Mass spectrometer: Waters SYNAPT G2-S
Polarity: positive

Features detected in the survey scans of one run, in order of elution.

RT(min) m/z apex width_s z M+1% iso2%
15.96 838.505 4.1e3 30 - - -
15.96 846.346 4.1e3 26 - - -
15.96 799.558 4.1e3 25 - - -
15.96 763.037 4.1e3 30 - - -
15.96 799.532 4.0e3 26 - - -
16.02 809.004 8.4e3 21 - - -
16.02 246.862 7.5e3 30 - - -
16.02 799.472 7.1e3 21 - - -
16.02 838.659 7.1e3 21 - - -
16.02 848.498 6.0e3 21 - - -
16.02 848.567 5.6e3 30 - - -
16.02 809.035 5.2e3 21 - - -
16.02 808.552 5.1e3 21 3 202 -
16.02 841.551 4.6e3 39 - - -
16.02 838.362 4.5e3 30 - - -
16.02 141.959 4.1e3 25 - - -
16.02 839.438 4.0e3 26 - - -
16.10 230.890 4.7e3 38 - - -
16.24 190.933 4.3e3 20 - - -
16.24 301.074 2.7e3 37 - - -
16.24 258.885 2.0e3 20 - - -
16.24 520.265 1.5e3 17 - - -
16.30 136.062 1.8e3 33 - - -
16.30 295.836 1.6e3 36 - - -
16.30 262.859 1.4e3 23 - - -
16.30 172.862 8.4e2 23 - - -
16.30 275.889 8.3e2 23 - - -
16.38 518.319 1.5e3 36 - - -
16.44 279.865 2.0e3 60 - - -
16.44 280.098 2.0e3 32 - - -
16.44 275.887 1.0e3 23 - - -
16.44 496.343 6.4e2 32 - - -
16.44 363.821 5.6e2 20 - - -
16.44 352.831 4.0e2 40 - - -
16.50 307.860 3.6e3 71 - - -
16.50 317.818 9.8e2 48 - - -
16.50 411.755 6.7e2 20 - - -
16.50 379.787 6.2e2 28 - - -
16.50 544.335 6.1e2 28 - - -
16.50 434.745 5.9e2 59 - - -
16.50 355.803 5.6e2 40 - - -
16.50 325.835 5.4e2 44 - - -
16.50 296.835 5.2e2 31 - - -
16.50 309.854 5.0e2 44 - - -
16.50 364.821 3.9e2 131 - - -
16.50 299.830 3.4e2 36 - - -
16.50 439.100 3.1e2 67 - - -
16.58 250.899 1.5e3 43 - - -
16.58 408.786 1.2e3 48 - - -
16.58 412.763 9.9e2 33 - - -
16.58 339.834 9.5e2 56 - - -
16.58 331.842 7.5e2 20 - - -
16.58 348.887 6.9e2 40 - - -
16.58 297.834 6.4e2 64 - - -
16.58 340.807 5.7e2 23 - - -
16.58 269.910 4.8e2 53 - - -
16.58 453.790 4.7e2 28 - - -
16.58 337.866 3.8e2 20 - - -
16.64 392.815 1.6e3 40 - - -
16.64 301.846 9.0e2 56 - - -
16.64 385.834 8.0e2 16 - - -
16.64 295.870 6.9e2 21 - - -
16.64 375.848 6.6e2 53 - - -
16.64 330.849 6.1e2 67 - - -
16.64 282.906 5.7e2 25 - - -
16.64 453.783 4.5e2 69 - - -
16.64 414.763 4.4e2 48 - - -
16.64 351.791 3.7e2 28 - - -
16.64 373.808 3.6e2 119 - - -
16.64 401.796 3.2e2 36 - - -
16.64 349.790 2.9e2 28 - - -
16.71 367.829 1.5e3 40 - - -
16.71 396.792 9.8e2 68 - - -
16.71 369.830 9.5e2 48 - - -
16.71 334.822 8.1e2 68 - - -
16.71 402.814 7.7e2 36 - - -
16.71 324.831 7.1e2 35 - - -
16.71 418.774 6.9e2 40 - - -
16.71 347.851 6.6e2 33 - - -
16.71 419.774 6.1e2 51 - - -
16.71 357.809 5.1e2 59 - - -
16.71 394.792 5.0e2 35 - - -
16.71 496.331 4.2e2 40 - - -
16.71 319.818 3.8e2 36 - - -
16.71 331.848 3.5e2 20 - - -
16.71 398.828 3.2e2 36 - - -
16.71 546.734 2.5e2 36 - - -
16.71 547.730 2.5e2 40 - - -
16.71 447.806 2.3e2 33 - - -
16.77 369.833 1.3e3 59 1 30 20
16.77 339.830 8.5e2 107 - - -
16.77 411.761 5.9e2 44 - - -
16.77 267.876 5.7e2 56 - - -
16.77 470.793 5.6e2 63 - - -
16.77 314.877 5.0e2 36 - - -
16.77 464.780 4.4e2 48 - - -
16.77 318.857 4.4e2 40 - - -
16.77 480.749 3.2e2 51 - - -
16.77 507.740 3.0e2 36 - - -
16.77 408.826 3.0e2 28 - - -
16.85 424.789 6.4e2 63 - - -
16.85 386.805 6.0e2 36 - - -
16.85 391.814 4.8e2 33 - - -
16.85 434.776 4.8e2 64 - - -
16.85 393.824 3.6e2 56 - - -
16.85 387.839 3.1e2 33 - - -
16.85 258.888 2.8e2 136 - - -
16.85 524.749 2.2e2 23 - - -
16.85 442.758 2.1e2 28 - - -
16.91 419.781 6.8e2 56 - - -
16.91 407.826 6.2e2 23 - - -
16.91 403.808 5.3e2 28 - - -
16.91 552.744 4.6e2 23 1 44 -
16.91 373.816 4.5e2 48 - - -
16.91 397.830 3.9e2 80 - - -
16.91 483.719 3.8e2 56 - - -
16.91 369.796 2.1e2 59 - - -
16.91 462.781 1.9e2 35 - - -
16.97 399.801 9.9e2 80 1 32 -
16.97 357.842 7.6e2 51 - - -
16.97 369.824 6.8e2 24 - - -
16.97 337.858 5.6e2 59 - - -
16.97 385.809 5.4e2 36 - - -
16.97 447.812 4.8e2 48 - - -
16.97 412.796 4.4e2 104 - - -
16.97 370.832 3.9e2 24 - - -
16.97 408.794 3.9e2 48 - - -
16.97 386.838 3.8e2 28 - - -
16.97 341.839 3.6e2 76 - - -
16.97 411.755 3.6e2 95 - - -
16.97 501.764 3.2e2 103 - - -
16.97 480.780 3.0e2 52 - - -
16.97 395.787 2.8e2 33 - - -
16.97 449.781 2.4e2 36 - - -
16.97 445.800 2.3e2 28 - - -
16.97 377.843 2.1e2 28 - - -
17.04 392.810 1.1e3 25 - - -
17.04 375.811 4.9e2 76 - - -
17.04 335.855 4.6e2 36 - - -
17.04 309.869 4.1e2 48 - - -
17.04 461.768 4.1e2 36 - - -
17.04 387.831 4.0e2 44 - - -
17.04 613.158 3.7e2 100 - - -
17.04 371.823 3.4e2 48 - - -
17.04 400.811 3.4e2 79 - - -
17.04 479.741 3.4e2 33 - - -
17.04 486.760 3.4e2 76 - - -
17.04 441.761 3.2e2 49 - - -
17.04 477.771 2.3e2 23 - - -
17.10 407.820 8.2e2 140 - - -
17.10 552.749 6.4e2 28 1 31 -
17.10 368.836 5.2e2 35 - - -
17.10 409.791 4.6e2 40 - - -
17.10 454.791 3.9e2 48 - - -
17.10 365.109 3.8e2 41 - - -
17.10 484.763 3.3e2 67 - - -
17.10 338.865 2.4e2 48 - - -
17.10 282.900 2.3e2 41 - - -
17.18 389.812 5.3e2 76 - - -
17.18 368.828 4.7e2 53 - - -
17.18 356.806 3.8e2 39 - - -
17.18 418.877 3.0e2 33 - - -
17.18 541.711 2.4e2 51 - - -
17.18 537.776 2.3e2 28 - - -
17.18 399.832 2.3e2 43 - - -
17.18 380.822 2.0e2 48 - - -
17.24 385.847 9.5e2 36 - - -
17.24 391.811 6.2e2 52 - - -
17.24 381.818 4.3e2 36 - - -
17.24 407.787 4.2e2 52 - - -
17.24 403.813 3.6e2 36 - - -
17.24 370.844 3.2e2 44 - - -
17.24 484.732 3.1e2 52 - - -
17.24 480.942 2.8e2 36 - - -
17.24 555.681 2.6e2 35 - - -
17.24 374.812 2.4e2 36 - - -
17.24 442.797 2.0e2 23 - - -
17.32 430.909 3.9e2 52 - - -
17.32 474.773 3.8e2 36 - - -
17.32 360.884 3.5e2 31 - - -
17.32 357.814 3.1e2 108 - - -
17.32 413.799 3.1e2 64 - - -
17.32 509.747 2.3e2 28 - - -
17.37 345.852 5.6e2 59 - - -
17.37 295.873 5.3e2 31 - - -
17.37 518.321 5.0e2 71 - - -
17.37 309.865 4.7e2 51 - - -
17.37 439.799 4.2e2 51 - - -
17.37 394.798 2.4e2 41 - - -
17.37 464.752 2.3e2 33 - - -
17.37 686.156 2.0e2 43 - - -
17.37 140.069 1.9e2 31 - - -
17.43 402.807 1.1e3 71 - - -
17.43 329.840 8.2e2 20 - - -
17.43 429.236 4.5e2 44 - - -
17.43 387.805 3.5e2 43 - - -
17.43 492.775 3.3e2 41 - - -
17.43 355.802 1.9e2 16 - - -
17.43 366.816 1.9e2 23 - - -
17.43 309.934 1.9e2 36 - - -
